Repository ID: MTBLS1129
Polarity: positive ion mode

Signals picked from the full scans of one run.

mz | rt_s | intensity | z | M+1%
614.814 | 20 | 2.2e4 | - | -
530.850 | 20 | 2.2e4 | - | -
630.789 | 20 | 2.2e4 | - | -
371.032 | 20 | 2.1e4 | - | -
510.785 | 20 | 1.7e4 | - | -
326.886 | 20 | 1.7e4 | - | -
598.838 | 20 | 1.6e4 | - | -
682.803 | 20 | 1.6e4 | - | -
124.920 | 20 | 1.6e4 | - | -
496.810 | 20 | 1.6e4 | - | -
412.848 | 20 | 1.3e4 | - | -
106.948 | 20 | 1.2e4 | - | -
526.924 | 20 | 1.1e4 | - | -
666.828 | 20 | 9.6e3 | - | -
590.972 | 20 | 9.2e3 | - | -
376.975 | 20 | 8.9e3 | - | -
487.104 | 20 | 6.6e3 | - | -
512.785 | 20 | 6.0e3 | - | -
355.057 | 20 | 5.9e3 | - | -
244.923 | 20 | 5.2e3 | - | -
479.843 | 20 | 5.2e3 | - | -
213.074 | 20 | 2.4e4 | - | -
197.099 | 20 | 1.4e4 | - | -
402.982 | 20 | 1.1e4 | - | -
196.047 | 20 | 8.8e3 | - | -
319.016 | 20 | 7.2e3 | - | -
192.997 | 21 | 1.6e4 | - | -
201.932 | 21 | 1.5e4 | - | -
212.850 | 21 | 1.2e4 | - | -
162.953 | 21 | 9.2e3 | - | -
157.106 | 21 | 7.9e3 | - | -
164.928 | 21 | 6.2e3 | - | -
333.175 | 21 | 1.5e4 | - | -
169.984 | 21 | 1.2e4 | - | -
185.958 | 21 | 9.3e3 | - | -
348.961 | 21 | 7.8e3 | - | -
151.045 | 21 | 6.9e3 | - | -
290.145 | 21 | 6.5e3 | - | -
326.013 | 21 | 6.3e3 | - | -
152.030 | 21 | 5.7e3 | - | -
468.922 | 21 | 5.5e3 | - | -
331.198 | 21 | 5.3e3 | - | -
341.987 | 21 | 5.2e3 | - | -
180.903 | 21 | 5.1e3 | - | -
346.207 | 21 | 4.6e3 | - | -
349.207 | 21 | 4.5e3 | - | -
137.070 | 21 | 4.2e3 | - | -
155.040 | 21 | 4.1e3 | - | -
241.029 | 22 | 2.5e4 | - | -
147.074 | 22 | 1.7e4 | - | -
298.991 | 22 | 1.2e4 | - | -
304.161 | 22 | 1.1e4 | - | -
124.998 | 22 | 1.1e4 | - | -
320.974 | 22 | 1.0e4 | - | -
304.999 | 22 | 6.8e3 | - | -
313.031 | 22 | 5.3e3 | - | -
391.192 | 22 | 5.2e3 | - | -
458.012 | 22 | 4.6e3 | - | -
315.200 | 22 | 4.4e3 | - | -
164.006 | 22 | 4.3e3 | - | -
283.017 | 22 | 2.9e4 | - | -
84.042 | 22 | 2.9e4 | - | -
381.080 | 22 | 2.0e4 | - | -
430.231 | 22 | 1.7e4 | 1 | 29
253.007 | 22 | 1.5e4 | - | -
126.020 | 22 | 8.9e3 | - | -
235.018 | 22 | 7.9e3 | - | -
268.982 | 22 | 5.1e3 | - | -
336.951 | 22 | 4.5e3 | - | -
365.105 | 22 | 2.9e4 | - | -
114.064 | 22 | 1.8e4 | - | -
414.972 | 22 | 8.5e3 | - | -
324.044 | 22 | 8.5e3 | - | -
265.020 | 22 | 6.8e3 | - | -
430.970 | 22 | 6.4e3 | - | -
257.000 | 22 | 6.2e3 | - | -
340.020 | 22 | 5.9e3 | - | -
80.971 | 22 | 5.8e3 | - | -
433.206 | 22 | 5.5e3 | - | -
381.960 | 22 | 5.1e3 | - | -
214.088 | 22 | 2.6e4 | - | -
146.115 | 22 | 2.5e4 | - | -
261.100 | 22 | 2.3e4 | - | -
112.998 | 22 | 1.6e4 | - | -
332.989 | 22 | 9.3e3 | - | -
332.096 | 23 | 2.3e4 | - | -
298.051 | 23 | 1.7e4 | - | -
487.035 | 23 | 9.7e3 | - | -
264.118 | 23 | 8.9e3 | - | -
260.053 | 23 | 8.7e3 | - | -
138.053 | 23 | 7.9e3 | - | -
205.081 | 23 | 6.3e3 | - | -
173.040 | 23 | 4.3e3 | - | -
244.078 | 23 | 2.0e4 | - | -
348.070 | 23 | 1.6e4 | - | -
276.116 | 23 | 1.3e4 | - | -
329.192 | 23 | 1.1e4 | 1 | 18
228.978 | 23 | 8.9e3 | - | -
260.050 | 23 | 7.4e3 | - | -
308.091 | 23 | 5.3e3 | - | -
563.029 | 23 | 4.3e3 | - | -
546.302 | 23 | 2.4e4 | 1 | 24
403.084 | 23 | 2.1e4 | - | -
383.202 | 23 | 2.0e4 | - | -
273.653 | 23 | 2.0e4 | - | -
247.041 | 23 | 1.8e4 | - | -
259.134 | 23 | 1.5e4 | - | -
343.208 | 23 | 1.1e4 | - | -
303.204 | 23 | 9.0e3 | - | -
324.053 | 23 | 8.2e3 | - | -
370.173 | 23 | 8.2e3 | - | -
144.100 | 23 | 7.3e3 | - | -
347.227 | 23 | 5.7e3 | - | -
217.116 | 23 | 5.5e3 | - | -
163.587 | 23 | 5.0e3 | - | -
851.267 | 23 | 5.0e3 | - | -
315.193 | 23 | 4.6e3 | - | -
382.205 | 23 | 4.6e3 | - | -
803.158 | 23 | 4.4e3 | - | -
409.016 | 23 | 4.4e3 | - | -
398.179 | 23 | 4.2e3 | - | -
388.228 | 23 | 4.1e3 | - | -
461.273 | 24 | 2.3e4 | 1 | 22
362.190 | 24 | 2.3e4 | - | -
125.069 | 24 | 1.7e4 | - | -
363.186 | 24 | 1.7e4 | - | -
112.048 | 24 | 1.5e4 | - | -
170.073 | 24 | 1.4e4 | 1 | 14
218.058 | 24 | 1.1e4 | - | -
375.224 | 24 | 9.4e3 | 1 | 21
603.301 | 24 | 9.1e3 | 1 | 39
187.106 | 24 | 8.7e3 | - | -
272.173 | 24 | 8.2e3 | - | -
188.125 | 24 | 8.1e3 | - | -
373.219 | 24 | 8.0e3 | - | -
327.065 | 24 | 7.9e3 | - | -
343.064 | 24 | 7.2e3 | - | -
334.119 | 24 | 7.1e3 | - | -
275.933 | 24 | 7.1e3 | - | -
147.111 | 24 | 7.0e3 | - | -
428.288 | 24 | 6.9e3 | - | -
139.084 | 24 | 6.8e3 | - | -
201.031 | 24 | 6.6e3 | - | -
353.093 | 24 | 6.1e3 | 2 | 26
315.058 | 24 | 5.5e3 | - | -
541.298 | 24 | 4.6e3 | - | -
189.121 | 24 | 4.5e3 | - | -
192.157 | 24 | 1.2e4 | - | -
228.078 | 24 | 9.1e3 | - | -
275.936 | 24 | 7.8e3 | - | -
146.025 | 24 | 6.2e3 | - | -
186.111 | 24 | 5.4e3 | - | -
234.908 | 24 | 5.4e3 | - | -
173.091 | 24 | 5.0e3 | - | -
223.959 | 24 | 4.8e3 | - | -
483.293 | 24 | 4.4e3 | - | -
234.905 | 24 | 5.7e3 | - | -
161.978 | 25 | 9.4e3 | 1 | 17
176.120 | 25 | 9.0e3 | - | -
296.064 | 25 | 4.3e3 | - | -
179.988 | 25 | 5.0e3 | - | -
316.994 | 26 | 1.2e4 | 1 | 8
193.928 | 26 | 9.4e3 | - | -
130.525 | 26 | 5.8e3 | - | -
113.032 | 27 | 4.5e3 | - | -
195.967 | 27 | 2.2e4 | - | -
169.035 | 27 | 1.7e4 | - | -
223.962 | 27 | 5.2e3 | - | -
139.530 | 28 | 5.3e3 | - | -
218.980 | 28 | 1.4e4 | - | -
270.952 | 28 | 9.7e3 | - | -
232.010 | 28 | 4.8e3 | - | -
172.974 | 29 | 7.0e3 | - | -
353.092 | 29 | 4.3e3 | 2 | 36
123.038 | 30 | 4.6e3 | - | -
142.974 | 30 | 6.7e3 | - | -
159.967 | 30 | 5.8e3 | - | -
160.985 | 30 | 4.3e3 | - | -
110.007 | 31 | 1.9e4 | 1 | 16
88.951 | 31 | 2.7e4 | - | -
131.085 | 31 | 1.6e4 | - | -
140.999 | 31 | 1.5e4 | - | -
77.036 | 31 | 9.9e3 | - | -
88.020 | 31 | 9.2e3 | - | -
151.034 | 31 | 7.0e3 | - | -
77.041 | 31 | 6.6e3 | - | -
376.937 | 31 | 6.5e3 | - | -
302.935 | 31 | 6.1e3 | - | -
125.070 | 32 | 1.1e4 | - | -
160.133 | 32 | 4.4e3 | - | -
202.038 | 32 | 1.5e4 | - | -
273.653 | 32 | 1.1e4 | - | -
259.137 | 32 | 1.6e4 | - | -
196.985 | 32 | 9.7e3 | - | -
189.124 | 32 | 7.3e3 | - | -
112.050 | 33 | 1.9e4 | - | -
324.058 | 33 | 9.0e3 | 1 | 12
327.065 | 33 | 8.8e3 | - | -
186.112 | 33 | 8.4e3 | - | -
130.086 | 33 | 8.2e3 | - | -
517.261 | 33 | 8.2e3 | - | -
259.634 | 33 | 4.5e3 | - | -
226.961 | 33 | 2.3e4 | - | -
170.012 | 33 | 1.9e4 | - | -
192.158 | 33 | 9.5e3 | - | -
252.991 | 33 | 2.8e4 | - | -
152.003 | 33 | 2.8e4 | 1 | 6
375.011 | 33 | 2.5e4 | 1 | 12
110.010 | 33 | 2.5e4 | - | -
237.027 | 33 | 2.4e4 | - | -
188.022 | 33 | 2.2e4 | - | -
201.007 | 33 | 1.9e4 | - | -
110.975 | 33 | 1.7e4 | - | -
136.024 | 33 | 1.3e4 | - | -
309.050 | 33 | 1.2e4 | - | -
304.958 | 33 | 9.8e3 | - | -
119.017 | 33 | 9.2e3 | - | -
387.045 | 33 | 7.8e3 | - | -
173.011 | 33 | 6.4e3 | - | -
154.034 | 33 | 5.6e3 | - | -
264.038 | 33 | 5.3e3 | - | -
154.988 | 33 | 5.2e3 | - | -
371.068 | 33 | 4.9e3 | - | -
294.013 | 33 | 4.9e3 | - | -
249.046 | 33 | 4.2e3 | - | -
260.043 | 33 | 4.2e3 | - | -
113.963 | 34 | 2.7e4 | 1 | 7
315.023 | 34 | 1.3e4 | - | -
346.996 | 34 | 1.1e4 | - | -
343.019 | 34 | 1.0e4 | - | -
424.994 | 34 | 8.5e3 | - | -
266.020 | 34 | 8.2e3 | - | -
248.065 | 34 | 7.4e3 | - | -
502.995 | 34 | 6.0e3 | - | -
432.936 | 34 | 5.0e3 | - | -
206.032 | 34 | 4.8e3 | - | -
322.969 | 34 | 4.1e3 | - | -
158.504 | 34 | 4.5e3 | - | -
134.117 | 34 | 2.0e4 | - | -
148.043 | 34 | 1.1e4 | 1 | 7
302.970 | 34 | 6.8e3 | - | -
96.044 | 34 | 5.4e3 | - | -
337.055 | 34 | 5.2e3 | - | -
265.023 | 35 | 1.8e4 | - | -
135.028 | 35 | 5.8e3 | - | -
461.272 | 35 | 5.4e3 | 1 | 24
87.025 | 35 | 4.4e3 | - | -
324.044 | 35 | 1.6e4 | 1 | 15
258.943 | 35 | 4.8e3 | - | -
272.967 | 36 | 2.4e4 | - | -
193.003 | 36 | 2.1e4 | - | -
357.036 | 36 | 2.1e4 | 1 | 21
205.020 | 36 | 2.0e4 | - | -
409.002 | 36 | 1.6e4 | - | -
311.031 | 36 | 1.5e4 | - | -
295.065 | 36 | 1.1e4 | - | -
156.020 | 36 | 8.9e3 | - | -
236.970 | 36 | 8.5e3 | - | -
216.020 | 36 | 4.9e3 | - | -
94.039 | 36 | 4.7e3 | - | -
237.989 | 36 | 2.1e4 | - | -
374.027 | 36 | 2.0e4 | - | -
117.518 | 36 | 1.1e4 | - | -
108.513 | 36 | 8.5e3 | - | -
120.019 | 36 | 7.7e3 | - | -
239.009 | 36 | 7.2e3 | - | -
284.133 | 36 | 5.8e3 | - | -
88.000 | 36 | 5.4e3 | - | -
383.201 | 36 | 5.0e3 | - | -
341.059 | 36 | 4.1e3 | - | -
166.073 | 37 | 7.5e3 | - | -
128.950 | 38 | 1.8e4 | - | -
218.977 | 38 | 4.8e3 | - | -
203.049 | 39 | 4.2e3 | - | -
282.119 | 40 | 8.2e3 | - | -
334.115 | 40 | 4.5e3 | 1 | 19
428.287 | 40 | 5.4e3 | 1 | 22
209.022 | 41 | 6.1e3 | - | -
250.025 | 41 | 5.6e3 | - | -
236.992 | 41 | 3.0e4 | - | -
136.014 | 41 | 2.4e4 | - | -
84.044 | 41 | 5.6e3 | - | -
320.029 | 41 | 5.5e3 | - | -
297.039 | 41 | 4.7e3 | - | -
288.962 | 41 | 4.7e3 | - | -
229.973 | 41 | 4.5e3 | - | -
232.013 | 41 | 1.2e4 | - | -
167.997 | 41 | 7.3e3 | - | -
227.032 | 41 | 6.6e3 | - | -
279.092 | 41 | 6.4e3 | 1 | 32
290.136 | 41 | 4.6e3 | 1 | 19
198.022 | 41 | 4.5e3 | - | -
248.149 | 42 | 1.9e4 | - | -
141.958 | 44 | 2.9e4 | - | -
236.073 | 44 | 1.6e4 | - | -
185.023 | 44 | 4.7e3 | - | -
281.086 | 45 | 5.5e3 | - | -
218.980 | 45 | 5.0e3 | - | -
273.955 | 45 | 7.8e3 | - | -
255.942 | 46 | 4.9e3 | - | -
165.047 | 46 | 5.7e3 | - | -
257.975 | 46 | 4.0e3 | - | -
118.122 | 46 | 5.7e3 | - | -
151.034 | 46 | 5.0e3 | - | -
203.036 | 47 | 5.5e3 | - | -
206.048 | 48 | 9.8e3 | 1 | 10
318.166 | 48 | 2.0e4 | 1 | 15
218.148 | 49 | 5.8e3 | 1 | 21
347.037 | 49 | 8.9e3 | - | -
210.018 | 49 | 8.1e3 | - | -
181.025 | 49 | 6.0e3 | - | -
346.019 | 49 | 1.1e4 | - | -
412.982 | 49 | 5.8e3 | 1 | 20
180.539 | 49 | 5.4e3 | - | -
171.535 | 50 | 2.6e4 | 2 | 13
261.057 | 50 | 1.6e4 | - | -
269.163 | 50 | 1.2e4 | - | -
196.986 | 50 | 8.3e3 | - | -
364.064 | 50 | 5.1e3 | - | -
313.051 | 50 | 1.7e4 | 1 | 24
264.051 | 50 | 1.4e4 | 2 | 19
203.008 | 50 | 1.4e4 | - | -
380.994 | 50 | 8.1e3 | 1 | 13
192.008 | 50 | 1.0e4 | - | -
573.099 | 50 | 5.8e3 | 1 | 29
317.218 | 50 | 4.8e3 | - | -
162.530 | 51 | 1.9e4 | 2 | 13
405.058 | 51 | 7.5e3 | 2 | 25
373.559 | 51 | 4.1e3 | - | -
213.125 | 51 | 4.1e3 | - | -
283.024 | 51 | 1.3e4 | - | -
527.094 | 51 | 4.8e3 | - | -
464.098 | 51 | 1.6e4 | 1 | 18
250.054 | 51 | 4.6e3 | - | -
204.063 | 52 | 1.5e4 | - | -
118.064 | 52 | 1.2e4 | - | -
121.064 | 52 | 1.0e4 | 1 | 10
401.103 | 52 | 9.4e3 | 1 | 21
317.999 | 52 | 8.9e3 | 1 | 13
349.985 | 52 | 4.7e3 | - | -
348.162 | 52 | 6.1e3 | 1 | 19
220.026 | 52 | 5.4e3 | - | -
248.149 | 53 | 2.0e4 | - | -
326.181 | 53 | 6.2e3 | 1 | 25
137.045 | 53 | 1.7e4 | - | -
344.057 | 55 | 9.4e3 | - | -
173.028 | 55 | 8.7e3 | 1 | 20
322.076 | 55 | 8.2e3 | - | -
279.092 | 55 | 7.9e3 | - | -
360.023 | 55 | 7.6e3 | 1 | 15
180.516 | 55 | 6.0e3 | - | -
247.048 | 55 | 5.7e3 | - | -
202.038 | 55 | 4.3e3 | - | -
205.065 | 55 | 2.9e4 | - | -
86.096 | 55 | 2.7e4 | - | -
132.102 | 55 | 2.6e4 | 1 | 9
216.053 | 55 | 2.1e4 | - | -
189.521 | 55 | 5.2e3 | - | -
302.154 | 57 | 5.4e3 | 2 | 26
218.151 | 57 | 6.4e3 | - | -
118.122 | 57 | 4.6e3 | - | -
220.023 | 57 | 4.1e3 | - | -
273.955 | 58 | 8.1e3 | - | -
176.038 | 58 | 7.2e3 | - | -
233.043 | 60 | 9.1e3 | - | -
275.090 | 60 | 7.4e3 | - | -
301.145 | 60 | 2.7e4 | - | -
432.238 | 60 | 2.5e4 | 1 | 20
347.149 | 60 | 2.1e4 | 1 | 20
319.155 | 60 | 1.8e4 | - | -
470.185 | 60 | 1.4e4 | 1 | 18
399.113 | 60 | 1.3e4 | - | -
234.065 | 60 | 1.0e4 | - | -
200.076 | 60 | 8.8e3 | - | -
364.140 | 60 | 7.6e3 | 1 | 14
454.214 | 60 | 5.9e3 | 1 | 28
232.026 | 60 | 4.9e3 | - | -
360.180 | 60 | 4.9e3 | 1 | 19
488.196 | 60 | 4.7e3 | 1 | 24
331.173 | 60 | 4.6e3 | 1 | 30
403.104 | 60 | 4.6e3 | - | -
300.007 | 60 | 8.0e3 | - | -
268.016 | 60 | 5.4e3 | 1 | 18
318.014 | 60 | 4.2e3 | - | -
141.000 | 61 | 2.3e4 | - | -
77.038 | 61 | 2.0e4 | - | -
198.939 | 61 | 1.6e4 | 1 | 15
91.053 | 61 | 1.1e4 | - | -
350.833 | 61 | 1.1e4 | - | -
220.874 | 61 | 1.0e4 | - | -
280.093 | 61 | 5.3e3 | - | -
101.950 | 61 | 5.0e3 | - | -
259.986 | 61 | 4.8e3 | - | -
132.902 | 61 | 4.7e3 | - | -
613.159 | 62 | 4.6e3 | - | -
345.030 | 63 | 4.5e3 | 2 | 29
267.059 | 63 | 4.5e3 | - | -
307.084 | 63 | 3.0e4 | 2 | 25
326.057 | 63 | 1.1e4 | 2 | 26
613.165 | 63 | 4.3e3 | - | -
